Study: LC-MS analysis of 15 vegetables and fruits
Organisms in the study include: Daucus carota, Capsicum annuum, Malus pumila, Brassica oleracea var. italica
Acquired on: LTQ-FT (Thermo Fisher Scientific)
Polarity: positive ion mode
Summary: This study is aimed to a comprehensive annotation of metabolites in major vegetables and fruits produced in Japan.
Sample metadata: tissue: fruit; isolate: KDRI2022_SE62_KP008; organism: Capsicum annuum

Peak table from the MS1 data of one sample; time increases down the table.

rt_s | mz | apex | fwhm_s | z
2789 | 737.235 | 1.2e5 | 15 | 1
2789 | 471.171 | 1.1e5 | 15 | 1
2789 | 287.237 | 1.1e5 | 15 | -
2789 | 621.241 | 1.0e5 | 10 | -
2789 | 611.342 | 8.6e4 | 18 | 1
2789 | 449.289 | 7.7e4 | 10 | -
2789 | 433.295 | 7.2e4 | 15 | -
2789 | 719.223 | 6.2e4 | 10 | -
2789 | 1057.475 | 5.6e4 | 18 | -
2789 | 415.284 | 5.2e4 | 15 | -
2789 | 861.415 | 5.2e4 | 10 | -
2789 | 451.306 | 4.9e4 | 10 | -
2789 | 881.276 | 4.1e4 | 15 | -
2789 | 843.402 | 4.0e4 | 14 | -
2789 | 557.170 | 3.5e4 | 10 | -
2789 | 309.118 | 3.3e4 | 14 | -
2789 | 879.419 | 2.8e4 | 10 | -
2789 | 363.238 | 2.6e4 | 11 | -
2789 | 715.346 | 2.3e4 | 12 | -
2789 | 793.435 | 2.0e4 | 11 | -
2789 | 751.778 | 1.9e4 | 10 | -
2792 | 1365.586 | 1.6e5 | 14 | 1
2792 | 813.209 | 1.6e5 | 14 | 1
2792 | 1242.625 | 8.1e4 | 19 | 1
2792 | 1219.525 | 4.0e4 | 16 | -
2792 | 791.406 | 3.9e4 | 19 | -
2792 | 697.161 | 3.4e4 | 14 | -
2792 | 1167.504 | 2.0e4 | 10 | -
2795 | 225.148 | 7.6e4 | 22 | -
2795 | 207.138 | 7.1e4 | 22 | -
2795 | 781.355 | 7.1e4 | 16 | -
2795 | 461.254 | 4.3e4 | 20 | -
2795 | 742.408 | 3.2e4 | 33 | -
2795 | 727.316 | 2.8e4 | 37 | -
2795 | 761.423 | 2.4e4 | 14 | -
2795 | 709.308 | 2.2e4 | 31 | -
2795 | 829.210 | 2.1e4 | 14 | -
2799 | 602.316 | 2.0e5 | 23 | 1
2799 | 1083.524 | 9.5e4 | 20 | 1
2799 | 942.416 | 7.3e4 | 22 | -
2799 | 1101.539 | 4.7e4 | 17 | -
2799 | 373.128 | 2.9e4 | 26 | -
2803 | 575.818 | 1.7e5 | 18 | -
2809 | 404.315 | 4.6e4 | 15 | -
2809 | 395.137 | 2.9e4 | 20 | -
2813 | 1002.475 | 2.2e5 | 20 | 1
2813 | 967.439 | 1.9e5 | 24 | 1
2813 | 805.384 | 1.3e5 | 20 | -
2813 | 487.165 | 5.6e4 | 20 | -
2813 | 823.396 | 3.9e4 | 20 | -
2813 | 481.280 | 3.4e4 | 35 | -
2813 | 987.453 | 2.0e4 | 25 | -
2813 | 724.113 | 1.9e4 | 25 | -
2818 | 787.445 | 3.9e4 | 20 | -
2818 | 430.174 | 2.9e4 | 25 | -
2823 | 909.399 | 3.0e4 | 39 | -
2829 | 418.281 | 9.8e4 | 18 | -
2829 | 616.245 | 8.4e4 | 26 | -
2829 | 211.169 | 5.2e4 | 18 | -
2833 | 1071.447 | 1.3e5 | 24 | 1
2833 | 535.108 | 5.2e4 | 17 | -
2833 | 659.329 | 4.7e4 | 20 | -
2833 | 335.221 | 2.0e4 | 49 | -
2837 | 708.294 | 2.5e5 | 17 | -
2837 | 713.294 | 8.9e4 | 15 | 2
2841 | 595.346 | 2.5e5 | 15 | 1
2841 | 611.342 | 2.4e5 | 20 | 1
2841 | 883.293 | 1.6e5 | 20 | -
2841 | 1187.538 | 1.5e5 | 26 | -
2841 | 1358.658 | 1.4e5 | 26 | -
2841 | 703.228 | 1.4e5 | 15 | -
2841 | 1080.560 | 1.4e5 | 20 | 1
2841 | 597.362 | 1.0e5 | 20 | -
2841 | 1119.559 | 8.9e4 | 39 | -
2841 | 797.292 | 8.4e4 | 16 | -
2841 | 269.226 | 8.0e4 | 20 | -
2841 | 861.410 | 6.8e4 | 20 | -
2841 | 698.820 | 6.4e4 | 20 | -
2841 | 449.290 | 6.2e4 | 15 | -
2841 | 779.277 | 6.1e4 | 16 | -
2841 | 1084.528 | 5.7e4 | 16 | -
2841 | 476.203 | 5.5e4 | 15 | -
2841 | 470.879 | 5.2e4 | 15 | -
2841 | 737.237 | 5.1e4 | 37 | -
2841 | 293.123 | 4.5e4 | 20 | -
2841 | 699.313 | 4.1e4 | 15 | -
2841 | 417.299 | 4.0e4 | 16 | -
2841 | 287.237 | 4.0e4 | 24 | -
2841 | 758.410 | 3.9e4 | 34 | -
2841 | 271.242 | 3.7e4 | 30 | -
2841 | 846.061 | 3.5e4 | 34 | 1
2841 | 455.177 | 3.3e4 | 15 | -
2841 | 562.952 | 3.3e4 | 56 | -
2845 | 395.098 | 2.4e5 | 21 | 1
2845 | 1012.406 | 1.7e5 | 28 | -
2845 | 637.266 | 1.2e5 | 16 | -
2845 | 959.677 | 4.1e4 | 37 | -
2845 | 841.122 | 2.4e4 | 54 | -
2849 | 775.412 | 1.2e5 | 20 | -
2849 | 468.208 | 1.1e5 | 33 | -
2849 | 412.123 | 1.1e5 | 25 | -
2853 | 649.219 | 2.3e5 | 13 | -
2853 | 823.396 | 2.2e5 | 13 | 1
2853 | 967.439 | 2.0e5 | 32 | 1
2853 | 487.166 | 2.0e5 | 17 | -
2853 | 625.322 | 1.2e5 | 25 | -
2853 | 505.176 | 1.2e5 | 13 | -
2853 | 745.331 | 1.0e5 | 29 | -
2853 | 805.387 | 9.7e4 | 28 | -
2853 | 1115.516 | 8.3e4 | 21 | -
2853 | 325.113 | 6.1e4 | 17 | -
2853 | 763.342 | 5.6e4 | 20 | -
2853 | 1007.436 | 5.4e4 | 13 | -
2853 | 319.226 | 3.2e4 | 39 | -
2857 | 604.332 | 1.4e5 | 29 | 1
2857 | 753.157 | 1.4e5 | 17 | -
2857 | 1075.493 | 2.6e4 | 25 | -
2862 | 711.264 | 1.2e5 | 16 | -
2862 | 726.370 | 2.9e4 | 16 | -
2866 | 727.303 | 1.8e5 | 16 | -
2866 | 1034.481 | 1.2e5 | 18 | -
2866 | 1057.472 | 9.6e4 | 16 | 1
2866 | 619.197 | 7.8e4 | 13 | -
2866 | 249.060 | 3.3e4 | 13 | -
2866 | 1014.422 | 3.1e4 | 20 | -
2866 | 630.354 | 2.6e4 | 18 | -
2870 | 383.170 | 2.3e5 | 13 | 1
2870 | 563.233 | 1.6e5 | 13 | -
2870 | 411.113 | 1.4e5 | 22 | -
2870 | 1178.509 | 1.3e5 | 18 | -
2870 | 603.225 | 9.9e4 | 13 | -
2870 | 1219.524 | 9.8e4 | 13 | -
2870 | 626.299 | 7.6e4 | 15 | -
2870 | 866.366 | 6.1e4 | 20 | -
2870 | 365.159 | 5.7e4 | 13 | -
2870 | 607.310 | 5.5e4 | 34 | -
2870 | 479.263 | 5.2e4 | 50 | -
2870 | 573.170 | 3.2e4 | 15 | -
2873 | 333.191 | 2.5e5 | 16 | -
2873 | 1196.613 | 7.0e4 | 20 | 1
2873 | 1054.442 | 6.9e4 | 20 | -
2873 | 315.180 | 6.7e4 | 13 | -
2873 | 1127.646 | 3.5e4 | 24 | -
2873 | 735.221 | 3.2e4 | 16 | -
2875 | 350.217 | 1.9e5 | 16 | -
2875 | 1224.604 | 1.7e5 | 11 | 1
2875 | 317.211 | 1.3e5 | 16 | -
2875 | 665.375 | 1.3e5 | 13 | -
2875 | 378.248 | 8.1e4 | 13 | -
2875 | 391.284 | 2.6e4 | 177 | -
2877 | 659.328 | 1.9e5 | 13 | -
2877 | 777.426 | 1.8e5 | 13 | -
2877 | 912.427 | 1.1e5 | 9 | 1
2877 | 747.089 | 9.7e4 | 24 | -
2877 | 299.200 | 7.8e4 | 16 | -
2877 | 791.403 | 5.4e4 | 24 | -
2879 | 287.237 | 2.4e5 | 13 | 1
2879 | 597.362 | 2.2e5 | 17 | 1
2879 | 433.295 | 1.8e5 | 17 | -
2879 | 939.480 | 1.8e5 | 17 | 1
2879 | 449.289 | 1.7e5 | 13 | 1
2879 | 667.318 | 1.6e5 | 17 | -
2879 | 1065.511 | 1.6e5 | 13 | 1
2879 | 415.284 | 1.5e5 | 13 | -
2879 | 579.353 | 1.5e5 | 13 | -
2879 | 1128.996 | 1.4e5 | 7 | -
2879 | 451.305 | 1.3e5 | 17 | -
2879 | 779.281 | 1.1e5 | 21 | -
2879 | 578.230 | 1.1e5 | 21 | 2
2879 | 757.398 | 1.0e5 | 11 | -
2879 | 674.482 | 1.0e5 | 28 | -
2879 | 1123.514 | 9.7e4 | 24 | -
2879 | 305.247 | 9.1e4 | 17 | -
2879 | 843.092 | 8.9e4 | 24 | -
2879 | 962.245 | 8.4e4 | 39 | -
2879 | 1101.238 | 8.3e4 | 21 | -
2879 | 293.123 | 7.9e4 | 31 | -
2879 | 577.338 | 7.8e4 | 11 | -
2879 | 903.461 | 7.7e4 | 9 | -
2879 | 455.176 | 6.9e4 | 25 | -
2879 | 631.365 | 6.1e4 | 28 | -
2879 | 670.709 | 5.4e4 | 33 | -
2879 | 793.418 | 5.2e4 | 17 | -
2879 | 919.447 | 4.1e4 | 15 | -
2879 | 611.603 | 3.7e4 | 61 | -
2879 | 1381.096 | 3.4e4 | 28 | -
2879 | 1101.054 | 3.1e4 | 11 | -
2879 | 1071.634 | 2.8e4 | 22 | -
2879 | 397.274 | 2.6e4 | 11 | -
2882 | 775.412 | 2.0e5 | 19 | -
2882 | 570.243 | 1.2e5 | 17 | 2
2882 | 614.738 | 1.1e5 | 57 | -
2886 | 1117.530 | 1.9e5 | 15 | -
2886 | 614.269 | 5.4e4 | 17 | -
2886 | 614.038 | 2.5e4 | 31 | -
2886 | 497.274 | 2.4e4 | 31 | -
2890 | 1100.523 | 3.1e4 | 32 | -
2894 | 797.288 | 8.8e4 | 26 | -
2894 | 1248.604 | 5.1e4 | 34 | -
2897 | 843.401 | 2.1e5 | 16 | 1
2897 | 1169.527 | 2.0e5 | 13 | -
2897 | 703.228 | 1.8e5 | 13 | -
2897 | 899.289 | 1.1e5 | 20 | -
2897 | 557.171 | 8.4e4 | 13 | -
2897 | 1186.549 | 7.5e4 | 15 | -
2897 | 1045.342 | 7.3e4 | 18 | -
2897 | 1070.550 | 5.3e4 | 33 | 2
2897 | 755.387 | 2.7e4 | 15 | -
2901 | 269.226 | 2.1e5 | 16 | -
2901 | 1201.510 | 1.2e5 | 16 | -
2901 | 630.261 | 7.0e4 | 22 | -
2901 | 805.386 | 6.6e4 | 19 | -
2904 | 651.769 | 5.3e4 | 11 | -
2904 | 932.486 | 4.5e4 | 15 | -
2906 | 795.275 | 2.4e5 | 17 | -
2906 | 813.286 | 2.3e5 | 14 | -
2906 | 489.184 | 2.0e5 | 14 | -
2906 | 1009.348 | 2.0e5 | 11 | 1
2906 | 1084.528 | 1.6e5 | 17 | -
2906 | 445.259 | 1.5e5 | 21 | 1
2906 | 1035.429 | 1.2e5 | 23 | 1
2906 | 1103.536 | 1.2e5 | 11 | -
2906 | 1118.533 | 1.2e5 | 11 | -
2906 | 301.216 | 1.1e5 | 23 | -
2906 | 481.279 | 1.1e5 | 21 | 1
2906 | 649.221 | 9.4e4 | 11 | -
2906 | 290.087 | 9.0e4 | 17 | -
2906 | 957.335 | 8.7e4 | 14 | -
2906 | 659.254 | 8.5e4 | 14 | 2
2906 | 729.334 | 8.2e4 | 16 | -
2906 | 487.166 | 8.1e4 | 14 | -
2906 | 378.249 | 8.1e4 | 14 | -
2906 | 1282.609 | 7.3e4 | 14 | -
2906 | 417.300 | 6.5e4 | 18 | -
2906 | 319.227 | 6.2e4 | 19 | -
2906 | 1085.546 | 5.7e4 | 14 | -
2906 | 811.270 | 5.6e4 | 16 | -
2906 | 325.113 | 5.0e4 | 14 | -
2906 | 375.092 | 4.7e4 | 14 | -
2906 | 619.195 | 3.5e4 | 19 | -
2906 | 435.313 | 3.3e4 | 11 | -
2909 | 909.397 | 2.5e5 | 14 | 1
2909 | 573.166 | 2.1e5 | 17 | 1
2909 | 693.312 | 1.9e5 | 19 | 1
2909 | 891.385 | 1.9e5 | 19 | 1
2909 | 735.221 | 1.9e5 | 14 | -
2909 | 711.323 | 1.9e5 | 23 | 1
2909 | 350.217 | 1.8e5 | 16 | -
2909 | 855.367 | 1.8e5 | 16 | 1
2909 | 393.102 | 1.2e5 | 16 | -
2909 | 249.060 | 1.0e5 | 29 | -
2909 | 608.204 | 5.3e4 | 14 | -
2909 | 1017.410 | 4.7e4 | 16 | -
2909 | 1093.435 | 4.7e4 | 15 | -
2909 | 549.271 | 4.3e4 | 13 | -
2909 | 920.758 | 2.9e4 | 27 | -
2912 | 745.331 | 1.4e5 | 13 | -
2912 | 625.323 | 1.1e5 | 23 | -
2912 | 607.311 | 6.6e4 | 18 | -
2912 | 619.312 | 5.2e4 | 21 | -
2912 | 231.050 | 3.3e4 | 16 | -
2914 | 601.301 | 1.2e5 | 10 | -
2914 | 832.424 | 8.2e4 | 18 | -
2914 | 1342.684 | 7.9e4 | 12 | -
2917 | 1201.511 | 1.1e5 | 13 | 1
2917 | 621.230 | 8.3e4 | 24 | -
2919 | 773.394 | 1.2e5 | 18 | -
2919 | 895.415 | 8.7e4 | 17 | -
2919 | 1214.465 | 7.4e4 | 19 | -
2919 | 535.108 | 7.2e4 | 16 | -
2919 | 610.564 | 6.7e4 | 69 | -
2919 | 505.151 | 4.4e4 | 17 | -
2921 | 865.281 | 2.5e5 | 27 | -
2921 | 1209.517 | 2.4e5 | 14 | -
2921 | 561.342 | 1.7e5 | 14 | -
2921 | 777.435 | 1.4e5 | 15 | -
2921 | 843.399 | 1.3e5 | 19 | -
2921 | 719.229 | 1.0e5 | 15 | -
2921 | 615.794 | 9.0e4 | 38 | -
2921 | 923.468 | 8.3e4 | 25 | -
2921 | 670.706 | 7.3e4 | 35 | -
2921 | 751.767 | 7.0e4 | 24 | -
2921 | 413.130 | 6.6e4 | 14 | -
2921 | 1187.981 | 6.0e4 | 17 | -
2921 | 758.399 | 5.2e4 | 22 | -
2921 | 733.370 | 4.1e4 | 17 | -
2921 | 616.844 | 3.9e4 | 19 | -
2921 | 614.249 | 2.8e4 | 8 | -
2923 | 776.443 | 2.6e5 | 15 | -
2923 | 577.338 | 2.4e5 | 14 | 1
2923 | 861.411 | 2.3e5 | 16 | 1
2923 | 305.247 | 2.3e5 | 14 | -
2923 | 723.395 | 2.1e5 | 19 | 1
2923 | 293.123 | 2.1e5 | 19 | -
2923 | 675.750 | 1.9e5 | 28 | -
2923 | 750.204 | 1.7e5 | 70 | -
2923 | 903.458 | 1.5e5 | 22 | 1
2923 | 613.839 | 1.5e5 | 30 | -
2923 | 612.644 | 1.5e5 | 24 | -
2923 | 1232.590 | 1.5e5 | 14 | -
2923 | 541.177 | 1.4e5 | 19 | -
2923 | 867.296 | 1.2e5 | 17 | -
2923 | 879.422 | 1.1e5 | 12 | -
2923 | 964.825 | 1.0e5 | 31 | -
2923 | 705.385 | 9.7e4 | 12 | -
2923 | 359.096 | 9.5e4 | 16 | -
2923 | 1005.450 | 8.1e4 | 15 | -
2923 | 431.278 | 7.9e4 | 17 | -
2923 | 559.328 | 7.6e4 | 12 | -
2923 | 535.286 | 5.2e4 | 13 | -
2925 | 673.219 | 2.5e5 | 47 | -
2925 | 677.022 | 1.7e5 | 70 | -
2925 | 747.085 | 1.4e5 | 12 | -
2925 | 455.176 | 1.4e5 | 24 | -
2925 | 959.674 | 9.9e4 | 32 | -
2925 | 397.274 | 8.5e4 | 13 | -
2925 | 328.264 | 7.9e4 | 10 | -
2925 | 1051.526 | 7.7e4 | 17 | -
2925 | 441.969 | 6.6e4 | 18 | -
2925 | 736.608 | 6.5e4 | 22 | -
2925 | 1248.555 | 6.0e4 | 16 | -
2925 | 759.193 | 5.7e4 | 10 | -
2925 | 676.598 | 4.7e4 | 46 | -
2925 | 920.745 | 4.7e4 | 30 | -
2925 | 675.324 | 4.3e4 | 16 | -
2925 | 741.271 | 2.1e4 | 20 | -
2927 | 843.095 | 1.3e5 | 54 | -
2927 | 671.961 | 1.3e5 | 70 | -
2927 | 962.236 | 9.7e4 | 27 | -
2927 | 877.409 | 7.8e4 | 20 | -
2927 | 839.173 | 5.7e4 | 35 | -
2929 | 1071.419 | 9.5e4 | 16 | -
2931 | 877.398 | 1.2e5 | 19 | -
2931 | 1070.546 | 1.2e5 | 14 | -
2931 | 1039.464 | 1.2e5 | 10 | -
2931 | 872.438 | 6.0e4 | 22 | -
2931 | 611.953 | 3.7e4 | 40 | -
2933 | 1333.601 | 2.1e5 | 29 | 1
2933 | 757.397 | 1.0e5 | 11 | -
2933 | 673.342 | 5.9e4 | 12 | -
2933 | 607.303 | 2.4e4 | 25 | -
2936 | 617.228 | 2.4e5 | 12 | 1
2936 | 1067.527 | 1.6e5 | 12 | -
2936 | 681.167 | 1.5e5 | 17 | -
2936 | 906.481 | 1.4e5 | 32 | 1
2936 | 744.421 | 1.0e5 | 14 | -
2936 | 1045.350 | 9.8e4 | 17 | -
2936 | 489.182 | 8.7e4 | 24 | -
2936 | 1066.514 | 7.2e4 | 11 | -
2936 | 468.209 | 6.3e4 | 20 | -
2936 | 779.278 | 5.9e4 | 13 | -
2936 | 629.355 | 4.5e4 | 42 | -
2941 | 989.529 | 1.9e5 | 14 | 1
2941 | 725.286 | 8.6e4 | 10 | -
2941 | 1101.535 | 7.7e4 | 12 | -
2943 | 694.269 | 1.1e5 | 24 | -
2943 | 1014.415 | 8.9e4 | 11 | -
2943 | 702.760 | 6.0e4 | 32 | -
2945 | 608.202 | 1.4e5 | 23 | -
2945 | 393.102 | 1.3e5 | 17 | -
2945 | 573.164 | 1.1e5 | 32 | 1
2945 | 377.108 | 9.3e4 | 20 | -
2945 | 1042.474 | 9.1e4 | 20 | -
2945 | 1181.354 | 8.5e4 | 9 | -
2945 | 231.050 | 5.3e4 | 24 | -
2945 | 429.124 | 2.5e4 | 14 | -
2948 | 776.442 | 2.3e5 | 17 | 1
2948 | 417.300 | 1.8e5 | 20 | 1
2948 | 309.118 | 1.5e5 | 17 | -
2948 | 539.160 | 1.2e5 | 20 | -
2948 | 1043.337 | 1.1e5 | 17 | 1
2948 | 359.097 | 1.1e5 | 17 | -
2948 | 1205.546 | 1.0e5 | 31 | -
2948 | 521.149 | 8.7e4 | 20 | -
2948 | 1019.302 | 7.6e4 | 19 | -
2948 | 435.311 | 7.0e4 | 17 | -
2948 | 290.087 | 6.9e4 | 17 | -
2948 | 289.251 | 6.7e4 | 9 | -
2948 | 413.131 | 6.4e4 | 24 | -
2948 | 1182.335 | 4.8e4 | 11 | -
2948 | 497.116 | 3.8e4 | 9 | -
2950 | 633.224 | 2.4e5 | 29 | 1
2950 | 1331.574 | 2.2e5 | 20 | 1
2950 | 1061.344 | 1.9e5 | 17 | -
2950 | 573.168 | 1.3e5 | 16 | 1
2950 | 249.060 | 1.2e5 | 20 | -
2950 | 845.413 | 1.2e5 | 23 | 1
2950 | 808.395 | 1.0e5 | 9 | -
2950 | 747.083 | 9.7e4 | 35 | -
2950 | 1350.128 | 7.0e4 | 16 | -
2950 | 897.259 | 5.4e4 | 26 | -
2950 | 441.965 | 5.2e4 | 24 | -
2950 | 801.289 | 5.1e4 | 11 | -
2950 | 659.167 | 4.5e4 | 9 | -
2950 | 503.135 | 4.0e4 | 11 | -
2950 | 432.203 | 3.3e4 | 28 | -
2950 | 1071.584 | 3.1e4 | 27 | -
2950 | 479.261 | 2.6e4 | 16 | -
2952 | 335.221 | 2.3e5 | 13 | -
2952 | 583.274 | 2.3e5 | 18 | 1
